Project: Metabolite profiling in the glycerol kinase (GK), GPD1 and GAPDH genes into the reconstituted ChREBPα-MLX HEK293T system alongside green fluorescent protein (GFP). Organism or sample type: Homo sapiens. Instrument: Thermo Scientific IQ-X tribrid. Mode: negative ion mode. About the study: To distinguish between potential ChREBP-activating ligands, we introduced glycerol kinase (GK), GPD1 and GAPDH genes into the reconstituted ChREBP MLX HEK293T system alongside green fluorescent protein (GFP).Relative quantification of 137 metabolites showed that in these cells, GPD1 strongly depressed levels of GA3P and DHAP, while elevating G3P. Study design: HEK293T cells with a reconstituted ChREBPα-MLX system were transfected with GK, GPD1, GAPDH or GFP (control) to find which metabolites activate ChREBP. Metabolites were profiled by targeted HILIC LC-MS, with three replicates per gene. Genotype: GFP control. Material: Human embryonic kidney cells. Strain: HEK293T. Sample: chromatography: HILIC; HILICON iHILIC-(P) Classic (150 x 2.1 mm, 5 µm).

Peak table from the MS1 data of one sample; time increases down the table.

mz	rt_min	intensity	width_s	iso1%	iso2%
228.064	8.04	1.1e5	9	10	-
591.196	8.04	8.7e4	7	18	-
914.322	8.04	7.8e4	6	-	-
200.069	8.04	6.2e4	10	-	-
612.170	8.04	4.9e4	6	-	-
140.012	8.04	4.5e4	6	-	-
269.089	8.04	4.5e4	6	-	-
226.048	8.04	3.6e4	10	-	-
774.262	8.04	3.5e4	6	-	-
365.125	8.04	3.3e4	7	-	-
123.993	8.04	3.1e4	9	-	-
184.038	8.04	3.0e4	7	-	-
134.925	8.04	3.0e4	15	-	-
138.980	8.04	2.9e4	12	-	-
489.117	8.04	2.9e4	7	-	-
795.236	8.04	2.9e4	6	-	-
205.035	8.04	2.7e4	12	-	-
584.167	8.04	2.7e4	7	-	-
608.211	8.04	2.7e4	7	-	-
118.952	8.04	2.7e4	13	-	-
580.180	8.04	2.6e4	6	-	-
167.035	8.04	2.4e4	10	-	-
229.059	8.04	2.2e4	10	-	-
271.106	8.04	2.1e4	9	-	-
152.996	8.04	2.1e4	12	-	-
628.157	8.04	1.9e4	6	-	-
209.070	8.04	1.8e4	7	-	-
351.109	8.04	1.8e4	6	-	-
166.014	8.04	1.7e4	7	-	-
278.046	8.04	1.7e4	7	-	-
767.233	8.04	1.5e4	6	-	-
229.083	8.06	5.0e4	12	9	-
288.084	8.06	3.8e4	7	-	-
166.027	8.06	1.4e4	9	-	-
207.051	8.06	1.4e4	15	-	-
720.204	8.09	1.9e5	6	21	-
386.062	8.09	1.7e5	6	9	-
537.138	8.09	1.1e5	7	14	-
300.049	8.09	9.4e4	10	-	-
569.128	8.09	5.9e4	6	-	-
903.270	8.09	4.3e4	6	-	-
752.193	8.09	3.9e4	6	-	-
526.086	8.11	2.1e5	6	11	-
709.151	8.11	1.1e5	6	19	-
479.128	8.11	6.2e4	6	-	-
892.217	8.11	3.5e4	6	-	-
275.017	8.11	3.2e4	6	-	-
472.062	8.11	1.9e4	6	-	-
661.156	8.11	1.6e4	7	-	-
288.929	8.11	1.5e4	7	-	-
124.007	8.14	1.1e5	19	-	-
73.029	8.14	9.3e4	9	-	-
225.099	8.14	6.4e4	10	11	-
698.099	8.14	5.2e4	6	-	-
208.962	8.14	5.0e4	8	-	-
192.988	8.14	5.0e4	6	-	-
197.003	8.14	4.6e4	9	-	-
359.168	8.14	4.6e4	9	19	-
99.009	8.14	4.5e4	10	-	-
351.006	8.14	4.3e4	6	-	-
212.963	8.14	3.9e4	6	-	-
478.090	8.14	3.4e4	8	28	-
881.165	8.14	2.6e4	6	-	-
248.984	8.14	2.2e4	6	-	-
380.976	8.14	2.1e4	6	-	-
256.969	8.14	2.1e4	9	-	-
193.035	8.14	2.0e4	21	-	-
274.980	8.14	1.9e4	9	-	-
163.025	8.14	1.8e4	9	-	-
250.973	8.14	1.8e4	6	-	-
402.072	8.14	1.7e4	6	-	-
296.021	8.14	1.7e4	7	-	-
468.129	8.16	2.0e5	8	21	-
319.043	8.16	1.6e5	6	-	-
253.050	8.16	1.2e5	8	8	-
327.029	8.16	1.2e5	6	-	-
80.965	8.16	4.2e4	18	-	-
270.932	8.16	3.7e4	8	-	-
640.142	8.16	2.7e4	6	-	-
173.540	8.16	2.5e4	6	-	-
410.027	8.16	2.4e4	8	-	-
449.080	8.16	2.3e4	8	-	-
326.033	8.16	2.3e4	6	-	-
196.038	8.16	1.5e4	9	-	-
174.088	8.19	1.8e5	8	7	-
131.083	8.19	1.5e5	8	-	-
317.028	8.19	1.2e5	6	10	-
133.014	8.19	7.6e4	6	-	-
335.079	8.19	3.4e4	8	-	-
495.042	8.19	3.1e4	6	-	-
558.064	8.21	4.6e4	8	18	-
325.014	8.21	1.5e4	8	-	-
341.004	8.24	1.5e5	9	6	-
259.022	8.24	1.5e5	11	7	-
194.997	8.24	9.0e4	9	20	-
203.067	8.24	6.6e4	9	-	-
171.041	8.24	6.5e4	8	-	-
401.015	8.24	5.4e4	11	11	-
274.104	8.24	3.7e4	9	-	-
493.026	8.24	3.3e4	6	-	-
101.026	8.24	3.1e4	9	-	-
185.057	8.26	3.5e4	11	-	-
239.034	8.26	1.5e4	6	-	-
398.955	8.29	9.4e4	6	-	-
380.945	8.29	8.5e4	6	-	-
268.916	8.29	7.6e4	7	-	-
246.968	8.29	5.2e4	7	-	-
435.145	8.29	3.5e4	7	-	-
228.957	8.29	3.3e4	6	-	-
174.947	8.29	2.6e4	7	-	-
360.016	8.29	2.6e4	10	-	-
352.057	8.29	1.8e4	6	-	-
83.014	8.29	1.6e4	10	-	-
112.986	8.31	1.9e5	12	-	-
644.029	8.31	1.9e5	6	23	8
98.025	8.31	1.7e5	13	4	-
98.967	8.31	1.6e5	10	-	-
134.047	8.31	1.5e5	13	5	-
200.986	8.31	1.4e5	7	10	-
87.009	8.31	1.3e5	10	6	-
789.139	8.31	1.3e5	7	21	-
248.957	8.31	1.3e5	7	-	-
632.070	8.31	1.2e5	7	15	-
628.055	8.31	1.1e5	6	25	-
313.044	8.31	9.9e4	7	-	-
116.960	8.31	9.5e4	15	-	-
710.047	8.31	8.0e4	7	21	-
265.148	8.31	7.1e4	9	14	-
96.009	8.31	7.0e4	12	-	-
282.038	8.31	6.9e4	7	-	-
82.030	8.31	6.5e4	9	-	-
116.035	8.31	6.0e4	10	-	-
73.029	8.31	5.7e4	7	-	-
85.004	8.31	5.5e4	7	-	-
614.060	8.31	5.1e4	9	23	-
776.071	8.31	5.0e4	6	-	-
75.009	8.31	4.7e4	7	-	-
95.980	8.31	4.6e4	12	-	-
182.997	8.31	4.6e4	10	-	-
487.100	8.31	4.6e4	7	-	-
131.035	8.31	4.1e4	13	-	-
88.004	8.31	3.9e4	10	-	-
85.029	8.31	3.7e4	9	-	-
84.009	8.31	3.5e4	9	-	-
166.054	8.31	3.4e4	18	-	-
428.026	8.31	3.2e4	6	-	-
402.995	8.31	3.2e4	6	-	-
103.040	8.31	3.0e4	9	-	-
124.040	8.31	2.8e4	13	-	-
423.030	8.31	2.8e4	7	-	-
236.077	8.31	2.6e4	7	-	-
212.075	8.31	2.4e4	9	-	-
156.066	8.31	2.3e4	7	-	-
91.040	8.31	2.3e4	12	-	-
133.052	8.31	2.3e4	10	-	-
160.949	8.31	2.1e4	18	-	-
709.051	8.31	2.1e4	7	-	-
131.091	8.31	2.1e4	9	-	-
125.036	8.31	1.9e4	13	-	-
148.040	8.31	1.9e4	12	-	-
148.044	8.31	1.9e4	10	-	-
75.633	8.31	1.7e4	7	-	-
87.045	8.31	1.7e4	12	-	-
128.041	8.31	1.6e4	12	-	-
172.958	8.31	1.5e4	15	-	-
266.967	8.31	1.5e4	6	-	-
117.075	8.31	1.5e4	12	-	-
380.026	8.34	1.8e5	6	-	-
151.518	8.34	1.3e5	7	-	-
494.046	8.34	1.1e5	7	17	-
151.522	8.34	9.6e4	7	-	-
129.039	8.34	8.9e4	13	-	-
300.049	8.34	7.9e4	9	-	-
126.031	8.34	7.1e4	13	-	-
855.065	8.34	6.4e4	6	-	-
334.125	8.34	6.3e4	6	-	-
100.040	8.34	5.8e4	10	-	-
233.078	8.34	4.8e4	10	-	-
260.089	8.34	4.6e4	15	-	-
563.068	8.34	4.2e4	7	-	-
684.051	8.34	4.2e4	7	-	-
610.065	8.34	4.0e4	6	54	-
201.017	8.34	3.6e4	6	-	-
71.014	8.34	3.4e4	7	-	-
631.073	8.34	3.3e4	7	-	-
591.062	8.34	3.3e4	6	-	-
86.025	8.34	3.2e4	9	-	-
93.035	8.34	3.0e4	9	-	-
839.091	8.34	2.9e4	7	-	-
110.025	8.34	2.7e4	13	-	-
72.009	8.34	2.5e4	7	-	-
151.768	8.34	2.3e4	9	-	-
270.812	8.34	2.3e4	13	-	-
101.061	8.34	2.3e4	10	-	-
94.030	8.34	2.3e4	9	-	-
126.056	8.34	2.2e4	7	-	-
116.899	8.34	2.1e4	6	-	-
105.019	8.34	2.0e4	12	-	-
151.772	8.34	1.9e4	9	-	-
118.993	8.34	1.7e4	7	-	-
123.056	8.34	1.7e4	12	-	-
75.634	8.34	1.7e4	6	-	-
90.790	8.34	1.7e4	4	-	-
156.030	8.34	1.5e4	7	-	-
613.062	8.34	1.5e4	6	-	-
429.057	8.34	1.4e4	6	-	-
602.144	8.34	1.4e4	9	-	-
72.970	8.34	1.4e4	9	-	-
247.984	8.36	9.5e4	12	-	-
393.094	8.36	6.2e4	10	-	-
604.130	8.36	5.7e4	9	-	-
102.970	8.36	4.4e4	9	-	-
89.021	8.36	2.9e4	13	-	-
517.112	8.36	2.9e4	9	-	-
815.165	8.36	2.8e4	7	-	-
288.006	8.36	2.6e4	9	-	-
382.042	8.36	2.2e4	9	-	-
193.015	8.36	1.8e4	6	-	-
89.029	8.36	1.5e4	12	-	-
501.030	8.38	1.3e5	7	-	-
211.025	8.38	8.9e4	9	-	-
232.010	8.38	8.6e4	10	-	-
403.053	8.38	4.9e4	7	-	-
614.088	8.38	3.2e4	4	-	-
271.984	8.38	3.1e4	6	-	-
670.055	8.38	2.9e4	7	-	-
459.020	8.38	2.8e4	6	-	-
200.947	8.38	2.7e4	6	-	-
443.046	8.38	2.5e4	9	-	-
130.999	8.38	2.4e4	7	-	-
327.951	8.38	2.2e4	7	-	-
654.081	8.38	1.7e4	6	-	-
70.233	8.38	1.4e4	6	-	-
189.040	8.41	2.4e4	9	-	-
128.037	8.41	2.1e4	19	-	-
210.008	8.43	9.0e4	7	-	-
191.020	8.43	5.1e4	12	-	-
484.074	8.43	5.0e4	7	-	-
158.082	8.43	3.9e4	13	-	-
246.062	8.46	1.3e5	9	-	-
519.041	8.46	5.6e4	6	-	-
399.010	8.46	3.9e4	6	-	-
322.045	8.46	3.1e4	11	-	-
280.104	8.46	2.7e4	8	-	-
148.991	8.46	2.4e4	6	-	-
440.047	8.46	2.1e4	6	-	-
164.986	8.48	1.3e5	6	-	-
326.989	8.48	1.3e5	6	-	-
308.005	8.48	1.1e5	6	-	-
275.125	8.48	6.8e4	6	-	-
196.895	8.48	6.1e4	5	-	-
388.065	8.48	5.4e4	6	-	-
371.015	8.48	3.6e4	5	-	-
163.025	8.48	3.1e4	9	-	-
334.974	8.48	2.5e4	5	-	-
298.070	8.48	1.9e4	8	-	-
138.980	8.48	1.6e4	9	-	-
290.088	8.48	1.4e4	8	-	-
405.982	8.51	6.7e4	8	-	-
280.035	8.51	5.4e4	9	-	-
219.062	8.51	3.0e4	9	-	-
268.983	8.51	2.7e4	8	-	-
711.116	8.51	2.6e4	6	-	-
512.822	8.54	1.5e5	8	5	5
414.846	8.54	1.4e5	8	5	-
254.913	8.54	7.7e4	9	-	-
334.879	8.54	6.1e4	8	-	-
497.101	8.54	3.1e4	8	19	-
236.903	8.54	2.9e4	11	-	-
220.884	8.54	2.8e4	8	-	-
399.046	8.54	2.7e4	8	-	-
610.799	8.54	2.6e4	6	-	-
140.917	8.54	2.4e4	9	-	-
214.892	8.54	1.5e4	15	-	-
378.012	8.54	1.5e4	9	-	-
330.879	8.56	9.5e4	11	-	-
174.947	8.56	9.1e4	17	-	-
398.886	8.56	9.0e4	9	-	-
428.856	8.56	7.5e4	11	-	-
285.019	8.56	7.4e4	9	-	-
314.905	8.56	7.1e4	12	-	-
390.900	8.56	6.4e4	9	-	-
467.091	8.56	4.2e4	8	-	-
475.989	8.56	4.1e4	9	-	-
412.882	8.56	3.5e4	11	-	-
294.927	8.56	3.1e4	9	-	-
496.863	8.56	2.9e4	8	-	-
611.144	8.56	2.4e4	15	25	-
445.016	8.56	2.3e4	8	-	-
397.889	8.56	2.2e4	8	-	-
526.832	8.56	2.0e4	8	-	-
496.932	8.56	1.7e4	6	-	-
573.966	8.56	1.6e4	6	-	-
398.955	8.56	1.6e4	9	-	-
284.022	8.56	1.5e4	10	-	-
158.925	8.59	9.3e4	9	-	-
133.007	8.59	5.4e4	10	-	-
246.073	8.59	5.0e4	10	-	-
347.040	8.59	3.4e4	8	-	-
140.976	8.59	2.9e4	14	-	-
412.869	8.59	2.4e4	9	-	-
97.974	8.59	2.0e4	10	-	-
187.001	8.59	1.8e4	9	-	-
367.105	8.59	1.6e4	9	-	-
488.877	8.59	1.4e4	8	-	-
222.062	8.61	2.2e5	9	7	-
239.077	8.61	1.1e5	10	10	-
215.033	8.61	9.0e4	9	-	-
621.975	8.61	5.6e4	7	-	-
232.902	8.61	4.5e4	15	-	-
159.030	8.61	3.6e4	9	-	-
359.119	8.61	3.5e4	6	-	-
125.024	8.61	2.8e4	10	-	-
205.052	8.61	2.8e4	10	-	-
134.943	8.61	2.8e4	10	-	-
217.030	8.61	2.5e4	9	-	-
230.991	8.61	1.7e4	9	-	-
741.923	8.61	1.7e4	4	-	-
71.014	8.63	2.1e5	7	-	-
87.009	8.63	1.3e5	9	-	-
346.056	8.63	1.0e5	7	11	-
231.027	8.63	8.5e4	9	-	-
207.044	8.63	8.4e4	9	6	-
117.019	8.63	7.9e4	10	-	-
853.051	8.63	7.7e4	7	26	-
216.928	8.63	5.2e4	14	-	-
141.019	8.63	3.7e4	10	-	-
72.993	8.63	3.5e4	9	-	-
643.947	8.63	3.4e4	9	20	-
99.009	8.63	3.3e4	10	-	-
329.004	8.63	2.8e4	7	-	-
198.918	8.63	2.6e4	14	-	-
659.931	8.63	2.3e4	9	-	-
106.505	8.63	2.3e4	9	-	-
159.011	8.63	2.2e4	6	-	-
283.511	8.63	2.1e4	6	-	-
290.967	8.63	2.1e4	7	-	-
225.062	8.63	1.9e4	10	-	-
545.967	8.63	1.8e4	7	-	-
106.507	8.63	1.7e4	7	-	-
760.086	8.63	1.5e4	7	-	-
140.012	8.66	3.6e4	9	-	-
561.954	8.66	2.6e4	9	-	-
447.991	8.66	1.7e4	9	-	-
294.994	8.66	1.6e4	6	-	-
545.982	8.66	1.5e4	6	-	-
321.063	8.68	9.9e4	10	9	-
124.007	8.68	8.9e4	17	-	-
326.989	8.68	8.6e4	9	-	-
238.977	8.68	7.1e4	12	-	-
118.952	8.68	3.4e4	15	-	-
320.067	8.68	2.4e4	10	-	-
237.981	8.68	2.0e4	9	-	-
463.978	8.68	1.9e4	8	-	-
261.109	8.71	7.0e4	8	11	-
371.019	8.71	3.2e4	6	-	-
243.099	8.71	2.1e4	8	-	-
203.067	8.74	2.1e5	8	7	-
152.986	8.74	2.0e5	8	-	-
266.968	8.74	1.1e5	11	-	-
216.981	8.74	7.9e4	8	-	-
322.044	8.74	6.9e4	8	-	-
149.009	8.74	4.8e4	8	-	-
268.997	8.74	3.5e4	8	-	-
134.925	8.74	3.0e4	18	-	-
96.960	8.74	2.6e4	11	-	-
302.979	8.74	2.2e4	12	-	-
198.992	8.74	1.8e4	8	-	-
185.057	8.74	1.5e4	12	-	-
196.895	8.76	1.0e5	9	-	-
265.148	8.76	7.0e4	12	12	-
200.986	8.76	2.9e4	9	-	-
303.048	8.76	2.6e4	6	-	-
122.976	8.76	1.6e4	8	-	-
154.975	8.76	1.4e4	12	-	-
202.072	8.79	1.8e5	12	8	8
158.082	8.79	1.7e5	12	7	-
356.999	8.79	1.5e5	8	9	-
228.051	8.79	1.4e5	11	11	-
429.020	8.79	7.7e4	8	-	-
338.989	8.79	5.8e4	8	-	-
506.091	8.79	2.2e4	6	-	-
416.060	8.79	2.1e4	8	-	-
268.916	8.79	2.0e4	9	-	-
317.058	8.79	1.7e4	8	-	-
167.997	8.79	1.4e4	8	-	-
383.113	8.81	2.0e5	8	14	4
519.051	8.81	8.5e4	6	-	-
485.101	8.81	4.0e4	8	18	-
339.123	8.81	2.0e4	8	-	-
643.142	8.81	1.7e4	6	-	-
358.947	8.81	1.6e4	6	-	-
225.985	8.84	3.1e4	6	-	-
148.044	8.84	3.1e4	12	-	-
261.038	8.84	2.5e4	9	-	-
266.088	8.84	2.4e4	11	-	-
140.072	8.84	1.7e4	15	-	-
275.088	8.84	1.6e4	6	-	-
174.041	8.86	1.7e5	8	6	-
241.012	8.89	4.5e4	8	-	-
